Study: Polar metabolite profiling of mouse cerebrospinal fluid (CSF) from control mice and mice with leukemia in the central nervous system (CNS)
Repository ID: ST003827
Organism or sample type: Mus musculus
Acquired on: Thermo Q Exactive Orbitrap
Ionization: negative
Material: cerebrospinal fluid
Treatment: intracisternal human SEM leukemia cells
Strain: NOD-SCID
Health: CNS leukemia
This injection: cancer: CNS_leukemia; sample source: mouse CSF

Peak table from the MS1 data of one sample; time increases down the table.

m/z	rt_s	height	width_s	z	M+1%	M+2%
71.014	205	2.1e6	17	-	-	-
225.041	205	1.1e6	20	-	-	-
202.036	205	4.7e5	13	-	-	-
215.056	206	8.4e5	16	-	-	-
245.067	206	7.1e5	17	-	-	-
396.999	206	6.1e5	19	1	11	-
257.030	208	2.5e6	31	-	-	-
290.979	208	1.1e6	22	1	16	-
178.986	208	8.9e5	10	-	-	-
155.035	208	7.0e5	54	-	-	-
140.035	208	6.4e5	24	-	-	-
369.047	208	5.5e5	11	-	-	-
458.943	208	5.4e5	22	-	-	-
305.069	208	5.2e5	6	-	-	-
151.963	209	1.3e6	17	-	-	-
584.909	209	9.5e5	10	1	28	-
886.858	209	9.4e5	19	1	52	40
125.024	209	8.4e5	14	-	-	-
139.004	209	5.4e5	17	-	-	-
400.949	209	5.1e5	22	-	-	-
392.987	211	4.9e6	31	-	-	-
275.041	211	4.7e6	16	1	10	-
552.936	211	3.3e6	12	1	22	16
546.961	211	1.1e6	25	-	-	-
348.981	211	1.0e6	12	-	-	-
193.062	211	9.1e5	70	-	-	-
133.041	211	6.7e5	22	-	-	-
876.868	211	6.2e5	14	-	-	-
167.035	211	6.0e5	19	-	-	-
366.970	211	5.9e5	6	-	-	-
112.040	211	5.9e5	33	-	-	-
413.959	211	5.5e5	11	-	-	-
92.014	211	4.9e5	13	-	-	-
385.042	213	1.6e6	23	-	-	-
260.923	213	1.4e6	18	-	-	-
171.013	213	7.0e5	6	-	-	-
167.994	213	5.2e5	14	-	-	-
412.956	214	3.1e6	14	-	-	-
426.962	214	2.2e6	19	-	-	-
183.066	214	1.0e6	13	-	-	-
322.981	214	8.4e5	9	-	-	-
168.966	214	7.9e5	24	-	-	-
237.125	214	7.9e5	4	-	-	-
126.987	214	5.8e5	11	-	-	-
327.029	214	5.1e5	14	-	-	-
153.989	214	5.0e5	13	-	-	-
221.022	214	4.6e5	9	-	-	-
319.970	216	2.6e6	17	-	-	-
204.088	216	2.4e6	19	-	-	-
213.004	216	1.7e6	17	-	-	-
228.052	216	1.4e6	23	-	-	-
168.030	216	9.5e5	24	-	-	-
227.067	216	6.4e5	14	-	-	-
243.051	216	5.5e5	17	-	-	-
269.030	216	4.7e5	9	-	-	-
152.971	217	2.4e6	38	-	-	-
151.964	217	1.8e6	22	-	-	-
123.009	217	1.5e6	11	-	-	-
179.000	217	8.7e5	6	-	-	-
179.056	217	6.7e5	8	-	-	-
154.070	217	6.0e5	11	-	-	-
124.060	217	4.6e5	11	-	-	-
153.992	219	3.8e6	14	-	-	-
426.968	219	3.2e6	29	-	-	-
521.967	219	2.4e6	15	-	-	-
274.985	219	2.1e6	25	-	-	-
522.959	219	1.8e6	11	-	-	-
426.977	219	1.1e6	17	-	-	-
414.920	219	1.0e6	9	-	-	-
216.933	219	8.6e5	25	-	-	-
183.030	219	5.6e5	16	-	-	-
367.981	219	4.9e5	4	-	-	-
426.914	221	3.0e6	23	-	-	-
854.887	221	2.9e6	27	1	42	-
523.963	222	5.6e5	7	-	-	-
111.056	222	2.1e6	17	-	-	-
105.002	222	1.1e6	6	-	-	-
184.062	222	1.0e6	11	-	-	-
105.022	222	1.0e6	16	-	-	-
426.891	222	5.4e5	9	-	-	-
431.932	222	5.0e5	16	-	-	-
448.920	224	8.0e5	3	-	-	-
155.963	224	7.8e5	19	-	-	-
299.041	224	6.3e5	5	-	-	-
293.953	224	6.2e5	8	-	-	-
275.987	224	5.8e5	6	-	-	-
368.975	224	5.0e5	5	-	-	-
294.961	225	3.0e6	40	-	-	-
364.992	225	6.0e5	11	-	-	-
170.958	225	2.0e6	30	-	-	-
395.171	225	1.2e6	6	-	-	-
166.051	225	8.1e5	11	-	-	-
108.995	225	8.0e5	11	-	-	-
426.701	225	7.5e5	9	-	-	-
231.955	225	7.2e5	11	-	-	-
308.960	225	6.6e5	6	-	-	-
380.057	225	6.1e5	6	-	-	-
427.168	225	5.6e5	8	-	-	-
340.954	226	2.8e6	28	-	-	-
153.067	227	5.7e6	46	-	-	-
